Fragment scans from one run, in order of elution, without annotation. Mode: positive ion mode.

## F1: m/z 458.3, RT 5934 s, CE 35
> 50 %:
417.3
20–50 %:
411.4, 425.3, 443.1
5–20 %:
167.8, 293.2, 306.7, 313.4, 341.1, 351.4, 397.3, 402.1, 429.0, 442.3

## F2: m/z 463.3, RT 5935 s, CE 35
> 50 %:
320.5, 377.4, 447.5
20–50 %:
239.2, 283.3, 321.2, 437.5
5–20 %:
205.0, 293.5, 315.3, 355.3, 369.4, 378.3, 411.3

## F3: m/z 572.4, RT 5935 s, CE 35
> 50 %:
424.5
20–50 %:
423.6
5–20 %:
164.6, 261.1, 273.1, 280.1, 302.6, 353.4, 441.2, 467.1, 489.0, 536.6, 555.3, 556.5

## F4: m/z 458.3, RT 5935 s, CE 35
> 50 %:
424.4, 442.0
20–50 %:
423.3, 441.2
5–20 %:
275.2, 294.4, 336.3, 346.3, 389.2, 409.4, 412.5, 427.5, 428.2, 432.5

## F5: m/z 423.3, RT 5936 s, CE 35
> 50 %:
261.3, 279.3
20–50 %:
243.2
5–20 %:
134.9, 147.0, 159.1, 165.1, 173.1, 251.2, 297.2, 323.2, 365.2, 387.6, 405.7

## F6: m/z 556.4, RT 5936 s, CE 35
> 50 %:
539.4
5–20 %:
301.2, 331.0, 371.3, 434.9, 538.1
≤ 5 %:
257.0, 264.7, 309.4, 423.6, 467.4

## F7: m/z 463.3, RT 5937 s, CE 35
> 50 %:
293.2, 321.4, 377.3
20–50 %:
285.2, 322.3, 333.9, 342.1, 376.1, 408.7, 419.5, 423.5, 429.2, 437.3
5–20 %:
393.5

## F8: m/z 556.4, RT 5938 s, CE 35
> 50 %:
539.3
5–20 %:
331.0
≤ 5 %:
264.8, 301.3, 371.3, 435.2, 507.3, 538.2

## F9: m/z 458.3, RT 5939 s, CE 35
> 50 %:
424.4, 441.7
5–20 %:
208.9, 227.0, 270.0, 326.1, 349.0, 355.5, 359.3, 401.0, 410.3, 423.2, 440.2, 442.5

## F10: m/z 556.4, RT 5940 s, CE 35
> 50 %:
539.4
5–20 %:
257.3, 371.3, 435.1, 538.6
≤ 5 %:
301.0, 331.1, 451.3, 467.6, 507.1, 525.1

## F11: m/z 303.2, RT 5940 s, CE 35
> 50 %:
286.2
20–50 %:
268.4
5–20 %:
149.2, 150.1, 175.1, 176.2, 190.2, 207.2, 208.2, 221.5, 244.0, 248.1, 258.2, 262.2

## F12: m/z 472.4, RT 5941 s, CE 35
> 50 %:
424.4
20–50 %:
423.4
5–20 %:
353.5, 354.2, 442.4, 455.4, 456.2
≤ 5 %:
373.2, 383.5, 420.3, 438.0, 441.7

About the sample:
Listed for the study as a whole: food metagenome, blank sample
Mass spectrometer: LTQ-FT (Thermo Fisher Scientific)
Run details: organism: food metagenome; food: Cheese (Parmesan)
Data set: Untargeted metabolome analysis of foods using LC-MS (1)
